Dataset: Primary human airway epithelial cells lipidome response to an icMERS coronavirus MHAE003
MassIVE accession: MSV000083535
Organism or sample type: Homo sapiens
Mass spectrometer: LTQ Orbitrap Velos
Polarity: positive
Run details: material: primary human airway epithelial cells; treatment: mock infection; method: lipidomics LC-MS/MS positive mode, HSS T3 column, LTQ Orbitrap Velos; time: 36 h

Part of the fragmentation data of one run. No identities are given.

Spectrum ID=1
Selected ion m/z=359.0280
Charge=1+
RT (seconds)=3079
m/z	интенсивность
129.0122	36
149.1783	23
191.1934	21
217.2259	23
241.1080	27
258.8917	100
291.8681	21
297.2322	20
303.7664	20
309.3538	25
314.3697	25
338.6586	100
342.2457	31
345.0038	77

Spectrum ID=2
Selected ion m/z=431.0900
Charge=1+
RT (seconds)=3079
m/z	интенсивность
149.0447	30
150.0437	4
151.0414	10
167.0554	10
201.1273	6
202.1306	6
225.0426	5
326.9832	4
341.0176	7
342.0182	6
343.0150	41
359.0280	16
360.0286	15
361.0256	100
431.0862	8

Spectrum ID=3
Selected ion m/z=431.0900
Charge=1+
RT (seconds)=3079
m/z	интенсивность
341.1408	16
342.1522	17
343.1347	100
343.7929	8

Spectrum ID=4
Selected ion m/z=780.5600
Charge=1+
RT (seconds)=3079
m/z	интенсивность
184.0999	100
596.7348	5
679.6093	33
680.6394	16
681.6709	32
720.7617	25
721.7589	12

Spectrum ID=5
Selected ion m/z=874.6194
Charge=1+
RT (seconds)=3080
m/z	интенсивность
195.0402	61
196.1853	97
290.2370	4
309.3792	6
605.7640	6
679.7213	15
680.6752	15
687.8983	5
689.7469	100
757.1559	21
757.8954	48
814.8335	4
839.9904	10
842.8661	8
856.7246	29
857.8578	6

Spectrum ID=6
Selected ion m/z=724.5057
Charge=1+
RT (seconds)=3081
m/z	интенсивность
184.0732	17
495.2643	5
549.3122	39
551.3279	9
605.3752	100
607.3916	5
661.4379	94
679.4479	9

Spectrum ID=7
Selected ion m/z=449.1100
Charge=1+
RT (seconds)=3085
m/z	интенсивность
106.9129	4
109.1023	7
113.0597	9
149.0447	26
151.0418	24
155.1069	9
167.0551	6
169.0540	6
202.8105	5
227.0392	8
325.9778	8
341.0065	6
343.0149	21
344.0144	9
345.0129	35
361.0263	49
362.0262	29
363.0234	100

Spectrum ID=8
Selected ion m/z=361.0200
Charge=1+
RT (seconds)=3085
m/z	интенсивность
143.1259	100
252.0854	90
323.8223	73
344.6755	68

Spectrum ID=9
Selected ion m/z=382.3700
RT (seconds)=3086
m/z	интенсивность
88.1253	10
123.1364	40
137.1689	100
139.1659	62
153.1768	32
179.2150	18
181.1862	27
207.2314	16
209.1997	34
209.8580	15
306.3349	72
325.9272	24
327.0333	71
337.6664	12
341.3085	17
351.7007	19

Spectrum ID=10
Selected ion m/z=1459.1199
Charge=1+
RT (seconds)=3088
m/z	интенсивность
703.7889	50
756.7551	78
770.7833	8
939.8481	100

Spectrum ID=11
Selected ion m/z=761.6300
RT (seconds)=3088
m/z	интенсивность
184.1734	59
185.0909	9
186.1453	11
186.8806	5
283.3257	20
302.9763	6
397.6779	4
491.3004	5
510.7120	5
523.6105	17
575.9222	22
576.7439	100
578.6869	7
620.8238	43
662.8514	4
673.0203	7
685.5458	5
703.9535	18
705.6104	4
716.8446	5
744.0851	13

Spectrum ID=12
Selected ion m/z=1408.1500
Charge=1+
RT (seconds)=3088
m/z	интенсивность
703.8364	86
704.8484	100
705.8023	23
886.9359	52
887.9413	75
888.9165	23

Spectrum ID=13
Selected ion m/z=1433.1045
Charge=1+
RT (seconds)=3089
m/z	интенсивность
703.7855	55
730.7574	75
744.7399	7
913.8075	100

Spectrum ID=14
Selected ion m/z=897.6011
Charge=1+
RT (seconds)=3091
m/z	интенсивность
336.2793	10
337.3078	15
559.4855	11
578.8232	16
592.9604	10
629.7578	11
637.8358	11
703.7069	37
704.3804	12
712.9911	11
756.8438	100
780.7682	41
788.2874	10
799.7666	11
821.8969	11
840.0719	25
861.7063	17
865.7239	11
868.1361	22
879.2875	28
880.1161	83
880.8083	11

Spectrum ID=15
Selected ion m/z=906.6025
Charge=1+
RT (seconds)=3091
m/z	интенсивность
290.3146	20
355.2376	62
489.3553	25
522.9270	23
538.6838	24
594.5575	18
646.7965	66
660.6721	19
667.8054	21
677.7535	26
690.7124	21
691.9462	26
704.7196	24
721.7365	18
795.1835	18
817.9624	27
846.8406	25
849.0433	76
871.9056	27
874.9913	80
889.0590	100
889.9745	49

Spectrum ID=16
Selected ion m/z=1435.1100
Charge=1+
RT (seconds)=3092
m/z	интенсивность
703.8162	52
704.8046	57
705.7919	10
730.7466	58
731.7579	77
732.7272	19
744.7465	6
745.7716	8
913.9083	79
914.8746	100
915.8553	28

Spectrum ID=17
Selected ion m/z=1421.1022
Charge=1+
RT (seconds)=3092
m/z	интенсивность
703.7437	59
718.6736	84
732.7635	8
901.7941	100

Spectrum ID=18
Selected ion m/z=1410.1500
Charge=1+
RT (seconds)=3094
m/z	интенсивность
124.9999	5
184.0733	100
185.0770	22
186.0777	11

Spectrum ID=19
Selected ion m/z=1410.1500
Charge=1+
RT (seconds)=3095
m/z	интенсивность
686.8749	4
703.8193	36
704.8107	100
705.7993	100
706.7961	60
707.7917	11
718.7998	4
886.9249	13
887.9092	57
888.9305	83
889.8864	55
890.8833	12

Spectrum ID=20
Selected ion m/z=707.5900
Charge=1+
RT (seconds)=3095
m/z	интенсивность
184.0732	100
185.0769	42
186.0775	49
187.0809	11

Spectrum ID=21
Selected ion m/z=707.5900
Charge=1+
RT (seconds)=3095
m/z	интенсивность
184.1327	100
185.1425	59
186.1238	49
187.0652	13
688.7410	15
689.8785	10

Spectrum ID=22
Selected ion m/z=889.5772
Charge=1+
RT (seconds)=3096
m/z	интенсивность
103.0228	5
111.8396	6
140.1311	6
164.0260	5
170.9900	7
184.0734	100
185.0768	20
186.0781	17
190.8144	6
205.1536	7
212.2216	6
233.0610	7
300.2615	6
312.8720	5
381.2846	6
493.9201	9
508.0531	7
736.3735	6
883.6390	7

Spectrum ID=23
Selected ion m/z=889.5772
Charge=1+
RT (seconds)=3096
m/z	интенсивность
548.0747	5
581.4867	14
603.8522	19
607.6207	13
629.8284	100
646.8791	4
704.7664	23
705.8395	46
706.8734	72
709.6852	4
714.9916	5
744.7228	12
756.9215	5
757.7932	30
758.8551	58
775.8237	6
779.5955	4
808.8392	8
822.9595	5
853.9469	8
857.8829	5
871.9532	39

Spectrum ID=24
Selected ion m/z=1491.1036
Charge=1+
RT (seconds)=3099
m/z	интенсивность
703.7750	75
704.9310	38
705.9514	12
730.8458	26
731.9716	28
732.9495	16
734.8463	16
744.8016	10
746.9482	20
756.9298	12
759.8412	16
760.7848	17
786.9640	80
787.9539	100
788.8937	49
801.0641	12
943.0990	12
969.9106	61
971.0166	68
971.9963	49
973.1573	13
1413.5594	14

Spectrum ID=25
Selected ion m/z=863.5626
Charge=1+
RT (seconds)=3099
m/z	интенсивность
520.7393	8
521.7253	27
539.7368	9
603.8029	26
731.9977	7
732.8324	26
845.8608	100
846.9099	4

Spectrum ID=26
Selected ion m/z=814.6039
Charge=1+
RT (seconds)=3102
m/z	интенсивность
184.0887	21
628.8600	12
629.7814	100
716.7814	4
755.6063	6
756.9189	13
796.9058	8

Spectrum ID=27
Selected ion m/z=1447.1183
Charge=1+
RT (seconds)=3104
m/z	интенсивность
703.7725	65
744.7894	87
758.8683	10
927.8490	100
928.5178	4

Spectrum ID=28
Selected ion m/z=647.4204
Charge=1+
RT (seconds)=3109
m/z	интенсивность
479.2346	9
535.2970	65
591.3597	100
647.4225	73

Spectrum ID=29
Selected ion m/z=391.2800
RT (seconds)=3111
m/z	интенсивность
149.0685	100
167.1041	21
261.2226	22
279.2409	94

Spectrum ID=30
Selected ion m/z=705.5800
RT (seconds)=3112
m/z	интенсивность
184.0731	100
185.0768	25
186.0774	11
